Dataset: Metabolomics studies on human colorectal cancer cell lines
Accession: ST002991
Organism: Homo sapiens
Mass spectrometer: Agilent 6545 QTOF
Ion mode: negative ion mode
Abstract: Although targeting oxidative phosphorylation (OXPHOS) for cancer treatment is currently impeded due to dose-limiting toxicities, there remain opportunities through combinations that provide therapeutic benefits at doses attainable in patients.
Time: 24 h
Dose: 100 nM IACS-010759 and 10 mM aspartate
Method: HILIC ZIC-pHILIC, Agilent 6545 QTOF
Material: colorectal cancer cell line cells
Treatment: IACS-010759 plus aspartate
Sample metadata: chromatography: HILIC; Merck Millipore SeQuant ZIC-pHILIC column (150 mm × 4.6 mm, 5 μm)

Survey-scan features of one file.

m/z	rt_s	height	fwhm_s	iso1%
544.990	903	2.0e3	7	-
293.176	904	3.2e3	91	-
380.979	904	2.7e3	5	-
300.039	904	2.0e3	7	-
581.957	904	2.0e3	68	-
96.989	905	3.6e3	13	-
313.951	905	5.9e3	30	-
173.974	905	5.8e3	39	-
252.065	905	3.1e3	26	-
122.968	906	5.2e3	46	-
155.962	906	2.5e3	43	-
188.956	907	2.2e3	19	-
250.976	907	1.9e3	53	-
122.982	907	2.7e3	155	-
137.987	908	8.7e3	120	-
235.953	908	5.5e3	171	-
526.040	908	3.6e3	40	-
293.891	908	2.0e3	28	-
288.995	908	1.9e3	34	-
155.947	909	5.6e3	34	-
526.066	909	2.0e3	24	-
418.098	909	2.9e3	7	-
294.981	909	2.6e3	126	-
139.999	909	2.5e3	24	-
494.994	909	2.2e3	7	-
111.002	909	2.0e3	7	-
156.946	910	3.2e3	37	-
233.039	910	2.3e3	29	-
373.082	911	2.5e3	90	-
342.025	911	2.2e3	68	-
339.199	911	3.0e3	37	-
325.204	911	2.5e3	39	-
411.113	911	1.9e3	13	-
247.456	912	2.3e3	6	-
406.901	912	2.1e3	27	-
163.040	913	4.5e3	34	-
235.972	913	2.6e3	18	-
144.061	913	2.2e3	34	-
315.929	913	2.1e3	18	-
164.038	914	4.1e3	23	-
391.907	914	2.4e3	29	-
294.900	914	2.2e3	35	-
156.959	914	2.6e3	22	-
430.972	914	2.4e3	174	-
560.899	915	7.2e3	19	-
103.004	915	2.3e3	27	-
127.026	916	6.6e3	27	-
233.039	916	2.2e3	11	-
174.957	916	7.5e3	26	-
170.998	916	7.1e3	45	-
166.070	917	3.7e3	5	-
311.188	917	3.1e3	28	-
353.101	917	3.0e3	6	-
164.053	918	2.0e3	12	-
353.080	919	5.4e3	43	-
394.997	919	3.2e3	44	-
242.051	919	2.3e3	14	-
411.089	920	3.7e3	39	33
444.996	920	3.0e3	5	-
365.001	920	3.0e3	16	-
111.001	920	2.5e3	13	-
339.003	920	2.1e3	18	-
269.014	920	4.5e3	16	-
120.053	920	4.0e3	7	-
346.991	920	2.2e3	14	-
326.187	920	1.9e3	14	-
127.040	921	4.0e3	28	-
311.188	921	2.8e3	16	-
326.036	921	2.8e3	12	-
269.033	921	2.3e3	19	-
313.951	922	5.3e3	8	-
122.983	922	2.2e3	18	-
189.076	922	1.9e3	20	-
358.879	922	1.8e3	42	-
380.975	923	3.2e3	141	-
189.035	924	2.4e3	7	-
191.067	924	2.0e3	28	-
113.025	925	2.0e3	18	-
281.002	926	2.8e3	22	-
87.009	926	3.3e3	26	-
111.005	926	1.9e3	10	-
89.025	928	5.3e3	25	-
139.015	928	2.8e3	57	-
603.988	928	2.3e3	16	-
544.989	928	2.0e3	7	-
143.035	930	3.4e3	22	-
87.020	930	3.0e3	26	-
191.017	930	2.6e3	160	-
290.087	931	2.7e3	24	-
216.053	932	2.9e3	21	-
167.836	932	1.9e3	34	-
288.995	932	3.4e3	32	-
361.007	933	3.2e3	30	-
179.073	934	4.2e3	15	-
174.844	934	3.5e3	39	-
89.037	934	2.6e3	29	-
179.056	936	7.6e3	23	-
283.029	936	4.0e3	26	-
382.548	936	2.7e3	20	-
361.028	936	1.9e3	12	-
171.832	937	2.2e3	36	-
205.034	937	1.9e3	24	-
252.014	938	7.6e3	26	-
436.084	938	3.4e3	15	-
255.821	938	3.2e3	17	-
259.816	938	2.4e3	13	-
311.911	938	2.2e3	21	-
162.839	938	2.1e3	20	-
218.033	938	2.0e3	20	-
560.899	939	3.0e3	7	-
276.931	939	2.1e3	12	-
78.978	939	1.9e3	5	-
336.897	939	5.9e3	52	-
257.819	939	4.2e3	18	-
332.915	939	2.1e3	16	-
958.968	940	6.4e3	30	-
289.089	940	5.9e3	22	-
154.037	940	5.9e3	42	-
150.889	940	2.3e3	25	-
118.915	940	2.1e3	34	-
283.048	940	2.0e3	26	-
250.976	940	1.9e3	62	-
211.931	941	6.5e3	32	-
268.901	941	5.5e3	39	-
257.937	941	4.2e3	52	-
330.918	941	4.0e3	22	-
195.811	941	3.1e3	15	-
336.919	941	2.9e3	55	-
257.839	941	2.4e3	8	-
259.929	941	2.3e3	19	-
253.111	941	2.0e3	24	-
254.881	941	2.0e3	26	-
330.937	941	1.9e3	14	-
209.951	941	7.0e3	36	-
312.908	941	6.7e3	24	-
94.925	941	5.6e3	22	-
766.104	941	4.1e3	19	-
312.928	941	3.4e3	7	-
259.936	941	2.1e3	7	-
181.006	941	2.0e3	103	-
299.819	941	1.9e3	16	-
197.808	942	3.4e3	15	-
297.822	942	3.3e3	14	-
253.092	942	3.1e3	27	-
369.043	942	2.9e3	3	-
219.845	942	2.5e3	18	-
310.922	942	2.4e3	18	-
134.865	943	4.7e3	34	-
252.033	943	3.9e3	27	-
92.940	943	3.9e3	20	-
154.052	943	2.9e3	40	-
160.842	943	2.4e3	23	-
190.998	943	2.3e3	60	-
247.449	943	2.1e3	9	-
313.907	943	2.1e3	22	-
199.805	943	2.0e3	12	-
92.928	943	7.9e3	18	-
348.889	943	4.9e3	34	-
342.024	943	2.4e3	32	-
426.078	943	2.0e3	40	-
346.891	944	6.2e3	37	-
314.904	944	3.0e3	22	-
766.134	944	1.9e3	7	-
288.974	945	5.8e3	51	-
78.930	945	4.2e3	29	-
366.885	945	3.9e3	42	-
418.098	945	3.2e3	28	-
168.852	945	5.8e3	37	-
159.030	945	3.6e3	16	-
331.000	945	2.5e3	54	-
80.928	946	5.8e3	24	-
132.868	946	4.3e3	33	-
436.087	946	3.7e3	19	27
115.040	946	2.5e3	21	-
214.931	946	2.4e3	56	-
347.100	946	1.9e3	33	-
434.098	947	4.2e3	21	-
132.882	947	2.4e3	32	-
78.919	947	8.6e3	30	-
364.888	947	6.7e3	45	-
174.828	947	5.8e3	39	-
125.899	947	2.1e3	14	-
346.076	948	6.5e3	22	-
258.940	948	5.6e3	103	-
118.900	948	3.7e3	28	-
94.937	948	2.9e3	20	-
434.122	948	2.1e3	11	-
170.848	949	7.2e3	39	-
287.931	949	4.6e3	40	-
169.834	949	2.9e3	28	-
268.920	949	2.5e3	26	-
212.931	949	4.4e3	24	-
290.907	950	3.0e3	41	-
350.866	950	2.7e3	30	-
290.089	950	2.3e3	9	-
291.085	951	7.2e3	19	-
310.922	951	2.6e3	9	-
176.826	951	2.0e3	37	-
172.847	951	6.0e3	39	-
369.063	951	4.4e3	22	-
